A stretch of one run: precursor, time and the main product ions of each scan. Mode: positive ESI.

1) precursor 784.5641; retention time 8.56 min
# Dominant [over 60%]
784.5721
# Major [25 to 60%]
215.1463, 244.1640, 782.0839
# Minor [5 to 25%]
87.0441, 117.0895, 157.1219, 175.1335, 184.0733, 233.1772, 302.2119, 331.2031, 349.2624, 365.1363

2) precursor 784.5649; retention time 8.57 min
# Dominant [over 60%]
117.0896, 784.5662
# Minor [5 to 25%]
87.0438, 118.0993, 175.1351, 184.0733, 233.1751, 255.1610, 337.1083, 429.2771, 776.5530, 782.0875, 782.5798, 783.0540

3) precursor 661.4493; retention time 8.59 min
# Dominant [over 60%]
661.4528
# Minor [5 to 25%]
87.0423, 157.1219, 175.1327, 235.1615, 365.1417, 487.3326, 658.9987, 659.4658
# Trace [up to 5%]
117.0909, 215.1618, 264.1877, 325.2196, 643.4306

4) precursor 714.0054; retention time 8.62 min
# Dominant [over 60%]
87.0435
# Minor [5 to 25%]
81.0310, 88.0471, 101.0976, 200.1220, 203.1272, 206.1364, 213.1382, 229.1428, 255.1650, 345.2265, 417.2484, 534.3450, 712.4824

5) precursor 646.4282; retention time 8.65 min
# Dominant [over 60%]
337.1061, 646.4273
# Minor [5 to 25%]
99.0814, 206.1415, 365.1387, 643.9526, 644.4418
# Trace [up to 5%]
81.0340, 117.0617, 127.0795, 215.1645, 233.1743, 331.2541, 336.9933

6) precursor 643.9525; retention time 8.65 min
# Dominant [over 60%]
157.1240, 641.4348, 643.9494
# Major [25 to 60%]
117.0901, 640.4011, 640.9050, 641.9853
# Minor [5 to 25%]
116.0756, 177.1216, 337.1049, 342.2110, 393.0465, 641.4839, 641.6232

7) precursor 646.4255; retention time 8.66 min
# Dominant [over 60%]
337.1040, 646.4299
# Minor [5 to 25%]
99.0812, 206.1381, 643.9465, 644.4544
# Trace [up to 5%]
81.0292, 157.1208, 188.9053, 235.1634, 293.2036, 365.1381, 623.4263, 623.9221

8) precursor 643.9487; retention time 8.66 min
# Dominant [over 60%]
337.1011, 640.9138, 643.9520
# Major [25 to 60%]
99.0802, 157.1193, 335.3467, 623.4246, 640.4086, 641.4392, 642.4288
# Minor [5 to 25%]
81.0308, 101.0978, 117.0902, 235.1563

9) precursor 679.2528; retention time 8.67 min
# Dominant [over 60%]
365.1366
# Major [25 to 60%]
337.1052
# Minor [5 to 25%]
338.1069, 365.0934, 366.1423, 677.4117
# Trace [up to 5%]
101.0965, 327.0787, 339.1074, 367.1384, 495.2807, 573.3663, 574.3575, 631.3986

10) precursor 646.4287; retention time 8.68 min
# Dominant [over 60%]
337.1042, 646.4309
# Minor [5 to 25%]
157.1237, 206.1364, 233.1774, 643.9478, 644.4579
# Trace [up to 5%]
184.8838, 371.2404, 623.4222, 624.4261, 625.4117, 643.3870, 644.5470

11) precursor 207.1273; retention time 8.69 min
# Dominant [over 60%]
207.1242
# Major [25 to 60%]
165.1138
# Minor [5 to 25%]
83.0612, 124.0858, 148.0858, 166.0982
# Trace [up to 5%]
84.0601, 123.0900, 124.0620, 149.0902, 166.0727, 167.1051, 168.0648, 188.0981

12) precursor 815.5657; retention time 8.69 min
# Dominant [over 60%]
815.5626
# Minor [5 to 25%]
99.0804, 117.0906, 175.1347, 186.1262, 325.2248, 409.7716, 496.3278, 525.3546, 554.8723, 563.3764, 795.5389, 813.0898, 813.5917

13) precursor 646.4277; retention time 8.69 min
# Dominant [over 60%]
337.1075, 646.4298
# Minor [5 to 25%]
215.1670, 322.2365, 338.1086, 623.9538, 643.4019, 643.9523, 644.4553, 644.6212
# Trace [up to 5%]
337.0150, 434.0229, 513.3282, 643.8617

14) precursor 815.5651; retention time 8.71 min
# Dominant [over 60%]
815.5596
# Minor [5 to 25%]
101.0953, 117.0905, 186.1230, 233.1773, 244.1653, 813.0801, 813.5876
# Trace [up to 5%]
99.0810, 175.1343, 273.1920, 679.4583, 737.5004, 811.6096

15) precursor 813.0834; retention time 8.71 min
# Dominant [over 60%]
813.0824
# Major [25 to 60%]
233.1760
# Minor [5 to 25%]
101.0950, 157.1197, 175.1310, 186.1242, 215.1452, 306.2137, 331.2112, 467.3101, 552.3782, 554.3763, 563.3690, 737.5060

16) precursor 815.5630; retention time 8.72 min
# Dominant [over 60%]
815.5637
# Minor [5 to 25%]
99.0814, 117.0917, 175.1325, 233.1766, 813.0858, 813.5874
# Trace [up to 5%]
101.0951, 186.1297, 244.1701, 363.9150, 447.2900, 554.8758, 795.5331

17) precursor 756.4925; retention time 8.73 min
# Dominant [over 60%]
756.4936
# Major [25 to 60%]
754.5177
# Minor [5 to 25%]
87.0430, 337.1026, 338.1072, 365.1366, 733.4992, 754.0250
# Trace [up to 5%]
117.0927, 287.1572, 313.2038, 447.2988, 733.9965, 754.1802

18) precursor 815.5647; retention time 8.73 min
# Dominant [over 60%]
815.5605
# Minor [5 to 25%]
117.0902, 813.0773, 813.5854
# Trace [up to 5%]
99.0801, 175.1304, 186.1268, 215.1461, 233.1790, 273.1860, 331.2270, 337.1034, 429.2792, 621.4152

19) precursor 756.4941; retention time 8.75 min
# Dominant [over 60%]
756.4955
# Major [25 to 60%]
754.0176, 754.5193
# Minor [5 to 25%]
87.0443, 337.1033
# Trace [up to 5%]
81.0320, 117.0922, 186.1253, 203.1299, 258.1661, 365.1328, 733.4891, 733.9987, 753.9398

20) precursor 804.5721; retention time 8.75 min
# Dominant [over 60%]
117.0904
# Major [25 to 60%]
175.1322, 186.1245, 215.1515, 233.1755
# Minor [5 to 25%]
81.0309, 99.0807, 101.0976, 115.0750, 118.0951, 244.1653, 273.1931, 745.1729, 745.5191

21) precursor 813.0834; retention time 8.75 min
# Dominant [over 60%]
813.0875
# Major [25 to 60%]
117.0883, 175.1342
# Minor [5 to 25%]
186.1240, 197.1140, 215.1442, 233.1760, 337.1086, 389.2528, 505.3319, 525.3532, 737.4949, 795.5464, 810.6091

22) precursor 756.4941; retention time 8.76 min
# Dominant [over 60%]
756.4942
# Major [25 to 60%]
754.0147, 754.5161
# Minor [5 to 25%]
87.0439, 337.1022
# Trace [up to 5%]
81.0320, 175.1325, 200.1255, 203.1258, 229.1429, 704.4755, 733.4871, 733.9849, 734.4854

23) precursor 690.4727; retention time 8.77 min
# Dominant [over 60%]
690.4720
# Minor [5 to 25%]
99.0797, 117.0889, 157.1278, 215.1498, 264.1818, 687.4317, 687.4708, 687.9975, 688.5072
# Trace [up to 5%]
175.1337, 193.1157, 287.6917, 680.4713

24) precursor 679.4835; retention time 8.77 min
# Dominant [over 60%]
337.1056, 365.1363
# Major [25 to 60%]
366.1389
# Minor [5 to 25%]
99.0796, 157.1239, 206.1434, 338.1073, 675.9577, 676.4528, 677.4085
# Trace [up to 5%]
235.1587, 264.1805, 293.2055, 675.4592

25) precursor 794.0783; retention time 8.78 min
# Dominant [over 60%]
117.0917, 175.1327
# Major [25 to 60%]
204.1592, 233.1775, 291.2158, 349.2620
# Minor [5 to 25%]
115.0742, 157.1220, 176.1402, 233.0834, 262.1985, 408.3057, 547.3740, 756.5128

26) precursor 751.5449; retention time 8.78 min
# Dominant [over 60%]
87.0443
# Major [25 to 60%]
203.1288, 337.1040, 733.9877, 749.5082, 751.5392
# Minor [5 to 25%]
101.0944, 117.0889, 175.1311, 200.1229, 316.2082, 475.3008, 733.4686, 749.8254

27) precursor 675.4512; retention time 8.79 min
# Dominant [over 60%]
365.1371
# Major [25 to 60%]
337.1031, 675.4456
# Minor [5 to 25%]
117.0905, 175.1309, 206.1370, 366.1367, 672.9679, 673.4689
# Trace [up to 5%]
81.0313, 157.1251, 177.1260, 583.3808, 632.4031

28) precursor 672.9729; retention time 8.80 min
# Dominant [over 60%]
670.4516, 672.9747
# Major [25 to 60%]
87.0438, 233.1810, 313.1998, 337.1026, 365.1366, 652.4534, 669.4272, 669.9285, 670.9461
# Minor [5 to 25%]
101.0943, 240.9058, 264.1837

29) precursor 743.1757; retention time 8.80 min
# Dominant [over 60%]
87.0427, 99.0802, 117.0922, 186.1271, 438.2920, 505.3362, 621.4188, 679.4619, 737.5070
# Major [25 to 60%]
273.1890, 409.2681, 447.2987, 525.3492, 525.8531

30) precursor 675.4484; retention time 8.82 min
# Dominant [over 60%]
365.1359, 675.4500
# Major [25 to 60%]
337.1064, 672.9726, 673.4745
# Minor [5 to 25%]
99.0780, 157.1239, 206.1405, 215.1669, 338.1111, 366.1448
# Trace [up to 5%]
101.0941, 429.2827, 673.1294

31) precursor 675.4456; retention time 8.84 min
# Dominant [over 60%]
365.1376, 675.4460
# Major [25 to 60%]
337.1058
# Minor [5 to 25%]
99.0798, 206.1427, 293.2021, 338.1121, 672.9746, 673.4636
# Trace [up to 5%]
87.0449, 157.1210, 215.1613, 264.1783, 366.1357

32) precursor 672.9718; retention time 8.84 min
# Dominant [over 60%]
99.0792, 672.9779
# Major [25 to 60%]
87.0429, 157.1203, 337.1043, 669.9344, 670.4495, 670.9649
# Minor [5 to 25%]
233.1762, 365.1349, 460.3282, 603.4022, 651.6071, 652.4521

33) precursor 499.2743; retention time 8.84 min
# Dominant [over 60%]
499.2767
# Major [25 to 60%]
496.5774
# Minor [5 to 25%]
117.0964, 171.0190, 180.9166, 194.0920, 224.1195, 284.8165, 285.8271, 337.1010, 413.7392, 496.8292, 497.3792, 497.4063

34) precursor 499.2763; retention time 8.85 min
# Dominant [over 60%]
499.2720
# Major [25 to 60%]
496.5777
# Minor [5 to 25%]
87.0446, 260.9598, 284.8365, 333.0982, 365.1529, 367.9621, 443.1581, 495.5699, 496.3203, 496.8215, 497.3278, 497.3879

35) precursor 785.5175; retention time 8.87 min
# Dominant [over 60%]
785.5140
# Major [25 to 60%]
783.0403
# Minor [5 to 25%]
87.0438, 117.0899, 203.1301, 337.1034, 365.1347, 783.5435
# Trace [up to 5%]
229.1390, 233.1760, 316.2109, 417.2444, 763.5170, 781.5767

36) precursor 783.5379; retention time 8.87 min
# Dominant [over 60%]
87.0432, 783.5402
# Major [25 to 60%]
762.5146, 781.5743
# Minor [5 to 25%]
81.0301, 117.0893, 200.1247, 258.1773, 273.2042, 337.1069, 368.2351, 733.4937, 763.4937, 780.5437

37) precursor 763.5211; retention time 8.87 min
# Dominant [over 60%]
87.0426, 101.0697, 233.1752, 763.5114
# Major [25 to 60%]
97.0698, 101.0980, 117.0919, 157.1250, 175.1307, 229.1428, 365.1394, 467.2991, 737.4953, 745.1603

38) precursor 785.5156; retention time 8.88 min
# Dominant [over 60%]
785.5173
# Major [25 to 60%]
783.0372, 783.5413
# Minor [5 to 25%]
87.0440, 762.5108
# Trace [up to 5%]
115.0771, 117.0905, 203.1200, 229.1426, 258.1644, 365.1400, 763.0187, 763.4911, 783.1882

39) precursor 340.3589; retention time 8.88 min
# Dominant [over 60%]
340.3590
# Major [25 to 60%]
338.1080
# Minor [5 to 25%]
163.0784, 338.3417
# Trace [up to 5%]
88.0778, 105.0338, 140.0739, 192.1969, 201.0373, 265.9546, 301.0692, 301.1217, 321.2664, 321.3107

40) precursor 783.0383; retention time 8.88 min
# Dominant [over 60%]
783.0352
# Major [25 to 60%]
87.0445
# Minor [5 to 25%]
81.0309, 117.0931, 175.1359, 337.1031, 399.2440, 533.3315, 762.5184, 763.0201, 763.5143, 779.5219, 780.5436, 781.0574

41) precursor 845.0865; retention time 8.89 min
# Dominant [over 60%]
845.0855
# Minor [5 to 25%]
117.0917, 337.1107, 365.1355, 841.5511, 842.1108, 842.6185, 843.1047, 843.5583
# Trace [up to 5%]
131.0362, 186.1242, 273.1861, 430.2855, 841.9022

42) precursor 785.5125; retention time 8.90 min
# Dominant [over 60%]
785.5133
# Major [25 to 60%]
783.0389, 783.5374
# Minor [5 to 25%]
87.0432, 762.5151
# Trace [up to 5%]
184.0768, 203.1286, 258.1639, 316.7085, 365.1337, 649.4141, 679.4569, 733.4946, 763.0153

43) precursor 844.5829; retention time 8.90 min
# Dominant [over 60%]
844.5844
# Minor [5 to 25%]
337.1040, 842.1085, 842.6036
# Trace [up to 5%]
117.0876, 175.1319, 215.1489, 365.1338, 447.2913, 823.5829, 833.6039, 841.2225, 841.5421, 841.6734

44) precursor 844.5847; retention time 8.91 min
# Dominant [over 60%]
844.5798
# Minor [5 to 25%]
842.1053, 842.6087
# Trace [up to 5%]
81.0297, 117.0904, 175.1338, 186.1260, 233.1694, 244.1617, 337.1080, 365.1391, 840.9130, 841.2352, 841.5751

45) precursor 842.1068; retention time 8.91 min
# Dominant [over 60%]
842.1042
# Major [25 to 60%]
175.1336, 839.6144, 839.9091
# Minor [5 to 25%]
87.0417, 115.0821, 117.0905, 233.1792, 255.1590, 291.2182, 337.1079, 365.1341, 737.5085, 840.1308

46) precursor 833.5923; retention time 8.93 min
# Dominant [over 60%]
117.0905, 175.1326
# Major [25 to 60%]
186.1249, 215.1456, 233.1746, 244.1664, 273.1848, 291.2162
# Minor [5 to 25%]
99.0789, 157.1213, 234.1796, 302.2064, 337.1072, 429.2861

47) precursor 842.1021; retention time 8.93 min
# Dominant [over 60%]
842.1029
# Major [25 to 60%]
117.0884, 175.1324, 337.1053
# Minor [5 to 25%]
81.0307, 99.0804, 233.1771, 234.1753, 302.2067, 833.6129, 839.5728, 839.6311, 839.9204, 840.1464

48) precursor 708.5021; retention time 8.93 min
# Dominant [over 60%]
365.1360
# Minor [5 to 25%]
99.0807, 157.1194, 166.1319, 206.1396, 235.1615, 261.7057, 337.1146, 366.1386, 704.9728, 705.4196, 705.4595, 706.4797
# Trace [up to 5%]
429.2878

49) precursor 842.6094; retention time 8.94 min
# Dominant [over 60%]
842.6082
# Major [25 to 60%]
117.0909, 175.1336
# Minor [5 to 25%]
186.1261, 233.1767, 244.1631, 337.1028, 505.3390, 839.5688, 839.6364, 840.1376, 840.6332, 840.9260, 841.0944

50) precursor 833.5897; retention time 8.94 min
# Dominant [over 60%]
117.0910
# Major [25 to 60%]
175.1344, 186.1248, 215.1508, 233.1760, 273.1887
# Minor [5 to 25%]
81.0311, 99.0813, 244.1684, 273.6943, 337.1086, 349.2610, 389.2575, 429.2726

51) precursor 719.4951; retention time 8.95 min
# Dominant [over 60%]
719.4976
# Major [25 to 60%]
117.0907
# Minor [5 to 25%]
87.0462, 101.0943, 108.0848, 157.1227, 175.1339, 186.1254, 273.1900, 337.1009, 429.2951, 717.0164, 717.4848, 717.5231

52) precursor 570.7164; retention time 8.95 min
# Dominant [over 60%]
570.7219
# Minor [5 to 25%]
117.0917, 157.1238, 163.0352, 175.1385, 186.1280, 244.1676, 261.1057, 262.0749, 355.1541, 360.2684, 567.5113, 567.5721, 568.8485

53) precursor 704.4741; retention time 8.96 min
# Dominant [over 60%]
365.1370, 704.4730
# Major [25 to 60%]
701.9905
# Minor [5 to 25%]
81.0297, 87.0428, 99.0791, 157.1242, 337.1041, 366.1423, 429.2760, 702.4967
# Trace [up to 5%]
177.1215, 233.1782, 371.0955

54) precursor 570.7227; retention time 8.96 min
# Dominant [over 60%]
570.7167
# Minor [5 to 25%]
157.1026, 175.1338, 261.1435, 283.2838, 284.2872, 311.3143, 312.3186, 313.1935, 337.1022, 389.2697, 439.2219, 567.5792, 568.5658

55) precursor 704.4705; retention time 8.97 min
# Dominant [over 60%]
365.1370, 704.4705
# Major [25 to 60%]
701.9952
# Minor [5 to 25%]
157.1197, 206.1431, 337.1059, 366.1364, 652.4509, 681.4756, 702.4911
# Trace [up to 5%]
81.0276, 99.0810, 215.1629, 372.1023

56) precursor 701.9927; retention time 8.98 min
# Dominant [over 60%]
698.4514, 698.9603, 699.4714, 699.9846, 701.9872
# Major [25 to 60%]
81.0290, 99.0815, 157.1247, 337.0981, 365.1252, 700.4803
# Minor [5 to 25%]
133.0876, 233.1741, 280.2613

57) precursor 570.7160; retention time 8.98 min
# Dominant [over 60%]
570.7229
# Minor [5 to 25%]
117.0948, 233.1832, 273.1863, 281.2936, 282.2853, 283.2858, 284.2929, 299.3019, 310.3187, 311.3123, 312.3160, 328.3420, 567.5764

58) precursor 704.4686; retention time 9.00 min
# Dominant [over 60%]
365.1360, 704.4726
# Minor [5 to 25%]
87.0438, 206.1360, 366.1412, 701.9905, 702.4827, 702.5073
# Trace [up to 5%]
99.0823, 177.1207, 215.1552, 306.8147, 366.0992, 682.4567

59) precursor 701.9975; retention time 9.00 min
# Dominant [over 60%]
365.1345, 698.4511, 698.9579, 699.4564, 699.9854, 701.9942
# Major [25 to 60%]
99.0815, 700.4930
# Minor [5 to 25%]
115.0710, 206.1390, 233.1806, 255.1545, 264.1839, 683.4427

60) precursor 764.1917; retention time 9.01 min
# Dominant [over 60%]
764.1893
# Major [25 to 60%]
233.1758, 762.5367
# Minor [5 to 25%]
87.0445, 101.0692, 101.1004, 203.1262, 337.1064, 467.3257, 496.3317, 525.3367, 745.1830, 761.8517, 762.1934

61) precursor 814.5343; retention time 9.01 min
# Dominant [over 60%]
814.5379
# Major [25 to 60%]
812.0588, 812.5685
# Minor [5 to 25%]
81.0317, 87.0433, 99.0791, 101.0958, 117.0907, 175.1337, 200.1278, 306.2103, 325.2286, 337.1009, 467.3094

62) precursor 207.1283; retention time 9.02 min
# Dominant [over 60%]
165.1139, 207.1252
# Major [25 to 60%]
148.0880, 166.0979
# Minor [5 to 25%]
83.0596, 84.0455, 124.0905
# Trace [up to 5%]
79.0100, 125.0696, 126.0240, 148.0647, 149.0904, 150.0674, 166.1290

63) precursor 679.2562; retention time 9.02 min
# Dominant [over 60%]
365.1365
# Major [25 to 60%]
337.1061, 366.1393
# Minor [5 to 25%]
338.1061, 677.4036
# Trace [up to 5%]
175.1325, 195.1530, 233.1752, 337.0540, 339.1041, 351.2359, 367.1400, 537.4894, 675.9562

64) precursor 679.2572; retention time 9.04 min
# Dominant [over 60%]
365.1361
# Major [25 to 60%]
337.1050, 366.1414
# Minor [5 to 25%]
338.1058, 675.9489, 677.4124
# Trace [up to 5%]
157.1037, 175.1301, 339.1144, 365.0823, 367.1454, 454.6577, 631.4037, 675.4485

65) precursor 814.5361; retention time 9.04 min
# Dominant [over 60%]
814.5356
# Major [25 to 60%]
812.0585, 812.5577
# Minor [5 to 25%]
87.0423, 791.5276
# Trace [up to 5%]
101.0949, 117.0930, 175.1317, 203.1286, 229.1433, 337.1064, 438.2904, 525.3437, 792.0343

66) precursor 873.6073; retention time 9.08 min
# Dominant [over 60%]
873.6047
# Major [25 to 60%]
871.6271
# Minor [5 to 25%]
117.0920, 159.1390, 207.1201, 337.1078, 418.3047, 871.1269
# Trace [up to 5%]
115.0740, 131.0330, 233.1763, 621.4164, 822.2338, 871.5657

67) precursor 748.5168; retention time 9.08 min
# Dominant [over 60%]
745.1790, 745.5150, 748.5128
# Major [25 to 60%]
744.8398, 745.8483
# Minor [5 to 25%]
99.0807, 117.0909, 137.1090, 175.1319, 215.1529, 233.1759, 746.0364, 746.1719, 746.5345

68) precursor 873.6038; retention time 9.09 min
# Dominant [over 60%]
873.6049
# Major [25 to 60%]
871.6264
# Minor [5 to 25%]
117.0900, 871.1293
# Trace [up to 5%]
81.0313, 175.1358, 197.1498, 366.1342, 612.3989, 679.4588, 870.0966, 870.6234, 870.9167, 871.0130

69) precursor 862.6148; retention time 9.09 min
# Dominant [over 60%]
117.0905, 175.1326
# Major [25 to 60%]
81.0297, 233.1755, 273.1873, 302.2061
# Minor [5 to 25%]
101.0950, 108.0824, 186.1241, 215.1469, 244.1651, 270.7113, 389.2485, 860.9368

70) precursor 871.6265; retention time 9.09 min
# Dominant [over 60%]
117.0904, 871.6235
# Major [25 to 60%]
175.1346, 233.1756, 737.5075, 869.1581, 869.6611
# Minor [5 to 25%]
87.0453, 215.1472, 273.1912, 337.1053, 371.2574, 524.8561, 870.0892

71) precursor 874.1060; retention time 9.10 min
# Dominant [over 60%]
874.1050
# Minor [5 to 25%]
871.1280, 871.6315, 872.1288, 872.5923
# Trace [up to 5%]
117.0908, 175.1345, 215.1505, 233.1767, 291.2166, 302.2077, 822.9004, 870.1183, 870.6235

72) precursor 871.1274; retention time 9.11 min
# Dominant [over 60%]
871.1308
# Major [25 to 60%]
117.0908, 175.1345
# Minor [5 to 25%]
115.0743, 157.1188, 233.1783, 302.7124, 337.1044, 389.2668, 495.3311, 563.3778, 786.0411, 867.5909, 868.6537

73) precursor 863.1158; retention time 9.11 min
# Dominant [over 60%]
117.0911
# Major [25 to 60%]
175.1339, 186.1238, 215.1485, 233.1737
# Minor [5 to 25%]
118.0958, 157.1256, 244.1652, 273.1975, 291.2190, 302.2058, 331.2364, 447.2996, 795.5364

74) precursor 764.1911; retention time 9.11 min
# Dominant [over 60%]
764.1937
# Major [25 to 60%]
762.5354
# Minor [5 to 25%]
87.0439, 115.0769, 117.0908, 175.1337, 244.1692, 305.8739, 380.7467, 409.2624, 447.2987, 467.3070, 525.3487, 679.4525

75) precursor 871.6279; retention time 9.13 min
# Dominant [over 60%]
871.6304
# Major [25 to 60%]
117.0905, 175.1339
# Minor [5 to 25%]
176.1357, 233.1712, 255.1605, 273.1856, 337.1046, 365.1396, 862.6210, 863.6150, 868.6466, 869.1448, 870.1204

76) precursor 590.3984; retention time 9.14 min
# Dominant [over 60%]
587.5510
# Major [25 to 60%]
588.5486, 590.3990
# Minor [5 to 25%]
310.3134
# Trace [up to 5%]
87.0435, 117.0929, 174.0696, 175.1296, 233.1727, 311.3120, 327.3387, 365.1451, 585.5116, 587.4761

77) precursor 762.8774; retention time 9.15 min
# Dominant [over 60%]
87.0459, 101.0705, 117.0903, 762.8699
# Major [25 to 60%]
101.0969, 175.1326, 186.1232, 438.7857, 447.2917, 496.3301, 525.3563, 583.3885, 679.4570, 761.2209

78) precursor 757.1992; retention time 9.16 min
# Dominant [over 60%]
117.0915
# Major [25 to 60%]
81.0304, 87.0425, 115.0750, 175.1339, 233.1769, 337.1035, 438.2896, 447.2916, 496.3240, 496.8286, 505.3362, 554.3787, 563.3790

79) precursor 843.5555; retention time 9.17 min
# Dominant [over 60%]
843.5617
# Major [25 to 60%]
87.0428, 841.0800, 841.5878
# Minor [5 to 25%]
117.0901, 175.1336, 337.1064, 678.6074, 820.5515, 821.0871, 821.5663, 840.9316, 841.2131, 841.9026

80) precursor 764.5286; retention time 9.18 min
# Dominant [over 60%]
764.5270
# Minor [5 to 25%]
99.0793, 117.0923, 175.1333, 186.1244, 233.1771, 389.2566, 761.8602, 762.1968, 762.5409, 762.8724
# Trace [up to 5%]
101.0972, 157.1243, 467.3114

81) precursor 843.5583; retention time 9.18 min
# Dominant [over 60%]
843.5567
# Major [25 to 60%]
87.0445, 841.0768, 841.5793
# Minor [5 to 25%]
185.1188, 203.1285, 337.1020, 791.5304, 820.5443, 821.0554, 821.5616, 840.2446, 841.2308, 841.8936

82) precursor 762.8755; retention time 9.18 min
# Dominant [over 60%]
117.0893, 762.8707
# Major [25 to 60%]
87.0433, 99.0816, 101.0723, 157.1237, 389.2551, 409.2689, 447.3019, 467.3105, 525.3550, 554.3752, 679.4647, 738.5108

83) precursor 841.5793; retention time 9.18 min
# Dominant [over 60%]
841.5837
# Major [25 to 60%]
87.0440, 820.5518
# Minor [5 to 25%]
88.0468, 115.0767, 203.1269, 319.2171, 337.1026, 389.2623, 505.3265, 526.3585, 821.0668, 839.1193, 839.2523

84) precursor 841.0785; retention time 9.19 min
# Dominant [over 60%]
841.0770
# Major [25 to 60%]
87.0432, 820.5598
# Minor [5 to 25%]
81.0291, 203.1269, 291.2201, 337.1069, 338.1125, 821.0530, 821.5677, 838.5938, 838.7048, 839.0980, 839.2356

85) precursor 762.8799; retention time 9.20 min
# Dominant [over 60%]
762.8711
# Major [25 to 60%]
81.0307, 117.0904, 175.1356, 186.1243, 389.2612, 438.2853, 496.3318, 505.3307, 554.3787, 583.3942, 621.4018, 679.4618, 737.4977

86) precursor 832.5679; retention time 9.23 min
# Dominant [over 60%]
87.0437
# Minor [5 to 25%]
81.0321, 117.0896, 145.0873, 157.1283, 175.1334, 200.1054, 203.1263, 229.1462, 233.1763, 258.1672, 276.1982, 337.1090, 829.5539

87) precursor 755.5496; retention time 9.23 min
# Dominant [over 60%]
87.0463, 99.0796, 117.0897, 175.1327, 247.8290, 438.2980, 467.3114, 496.3323, 505.3383
# Major [25 to 60%]
157.1232, 273.1905, 306.2129, 447.2946, 621.4156

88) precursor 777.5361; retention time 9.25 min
# Dominant [over 60%]
777.5364
# Minor [5 to 25%]
87.0427, 115.0792, 157.1230, 257.1620, 331.2437, 337.1017, 381.2567, 389.2447, 409.2651, 621.4120, 774.1930, 775.0571, 775.5626

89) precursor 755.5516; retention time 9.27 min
# Dominant [over 60%]
99.0793, 117.0906, 175.1335, 233.1739, 267.1788, 325.2193, 409.2678, 438.2906, 447.2972, 505.3372
# Major [25 to 60%]
101.0959, 467.3068, 621.4185, 679.4590

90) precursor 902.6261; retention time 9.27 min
# Dominant [over 60%]
902.6241
# Minor [5 to 25%]
87.0431, 117.0867, 337.1035, 365.1396, 733.6435, 899.0310, 899.1204, 899.1994, 899.2755, 899.6122, 900.1509, 900.3042, 900.6479

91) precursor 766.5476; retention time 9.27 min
# Dominant [over 60%]
764.1919, 764.5287, 764.8631
# Minor [5 to 25%]
117.0912, 438.2910, 762.5307, 762.8724, 763.0123, 763.2106, 763.5161, 763.8545
# Trace [up to 5%]
99.0795, 157.1231, 737.5051

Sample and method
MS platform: maXis
This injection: run type: blank
Dataset: Danone fermentation study
